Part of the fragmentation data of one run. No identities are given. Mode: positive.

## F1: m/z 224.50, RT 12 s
69.0685 12.96%
91.0530 13.84%
111.1154 13.24%
119.0837 13.50%
129.0675 18.23%
145.1007 14.55%
149.0227 44.07%
159.0657 12.63%
165.0565 13.45%
177.1269 18.96%
205.1586 100.00%
206.1600 21.35%
219.1729 18.46%
220.1776 31.86%

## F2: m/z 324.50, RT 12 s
69.0673 47.49%
98.9839 70.56%
111.1165 66.60%
112.8946 77.10%
114.8892 49.66%
149.0228 47.07%
174.9900 46.92%
191.1084 55.18%
197.9288 100.00%
199.1694 69.48%
207.0357 84.23%
287.2158 57.03%
303.2288 63.92%
317.1207 63.09%

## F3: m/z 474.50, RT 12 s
207.0305 19.29%
221.0814 37.01%
281.0505 22.22%
295.0997 37.16%
341.0161 100.00%
342.0166 36.96%
343.0139 22.78%
369.1160 39.75%
429.0843 76.95%
430.0826 38.94%
431.0851 25.46%
445.1191 70.17%
446.1140 34.30%
447.1191 24.24%

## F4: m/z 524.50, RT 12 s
147.0645 21.15%
221.0859 15.44%
281.0489 100.00%
282.0503 37.21%
283.0491 31.62%
299.0599 16.94%
415.0363 15.95%
416.0365 13.18%
417.0344 15.98%
503.1076 36.28%
504.1020 17.57%
505.1183 18.04%
519.1373 38.77%
520.1300 20.04%

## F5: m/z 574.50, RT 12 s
112.8962 84.86%
114.8930 55.76%
212.8423 40.65%
221.0803 41.48%
223.0793 74.76%
260.7620 32.93%
262.7655 78.08%
264.7583 36.40%
295.1121 47.71%
334.6876 34.03%
336.7013 47.31%
523.4943 33.72%
551.2117 100.00%
566.5037 35.08%

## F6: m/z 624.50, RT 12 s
112.8968 4.38%
221.0855 12.41%
266.9936 4.59%
281.0510 6.90%
336.6982 4.72%
355.0714 30.62%
356.0700 7.37%
357.0671 10.21%
415.0350 5.25%
610.1877 100.00%
611.1849 43.24%
612.1765 44.73%
613.1833 13.98%
614.1865 7.26%

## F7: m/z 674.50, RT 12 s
112.8958 82.57%
114.8932 34.01%
212.8470 46.36%
221.0868 36.69%
341.0211 71.63%
342.0084 32.59%
355.0735 44.31%
356.0704 35.40%
357.0618 44.48%
369.1221 47.41%
429.0884 97.46%
430.0894 100.00%
431.0922 75.63%
432.0915 36.52%

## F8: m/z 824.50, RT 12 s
112.8922 76.56%
114.8956 65.04%
334.6845 55.42%
355.0738 100.00%
356.0656 46.51%
429.0769 50.78%
468.5690 32.59%
577.1310 49.85%
589.5190 73.10%
606.4577 37.08%
654.4180 38.53%
686.3961 39.45%
694.3926 79.35%
795.7664 42.48%

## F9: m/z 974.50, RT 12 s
112.8962 100.00%
114.8929 38.48%
338.6877 20.13%
341.0167 10.10%
434.6631 17.10%
472.5730 17.83%
542.4983 19.10%
564.4685 26.00%
632.4168 27.51%
646.5444 13.90%
708.3405 84.33%
830.3104 23.65%
918.1797 24.87%
932.1874 83.98%

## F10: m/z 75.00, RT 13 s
53.0045 17.58%
53.0419 7.10%
55.0566 14.10%
58.0693 6.42%
59.0513 100.00%
60.0502 5.62%
60.0813 5.94%
61.0345 25.63%
65.0399 10.73%
66.0508 10.00%
68.0551 4.68%
69.0467 38.38%
70.0691 11.12%
72.0459 5.22%

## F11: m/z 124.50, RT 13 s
55.0546 22.41%
58.0653 31.42%
59.0497 60.06%
65.0402 35.47%
67.0524 15.98%
69.0712 16.74%
73.0648 41.97%
77.0393 46.78%
79.0561 31.49%
81.0708 15.47%
91.0546 28.78%
93.0637 21.67%
118.0843 100.00%
121.0285 27.34%

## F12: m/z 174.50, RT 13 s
55.0545 31.59%
56.9431 34.81%
69.0704 41.75%
77.0381 41.92%
81.0699 35.42%
84.9601 36.40%
91.0554 59.72%
93.0693 51.03%
128.0632 34.55%
135.1051 43.70%
149.0254 100.00%
153.1294 34.77%
163.0409 57.08%
170.0975 34.84%

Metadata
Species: Homo sapiens
Acquired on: TripleTOF 5600+
Method: SWATH positive mode
Clinical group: NASH with hepatocellular carcinoma
Material: serum
Project: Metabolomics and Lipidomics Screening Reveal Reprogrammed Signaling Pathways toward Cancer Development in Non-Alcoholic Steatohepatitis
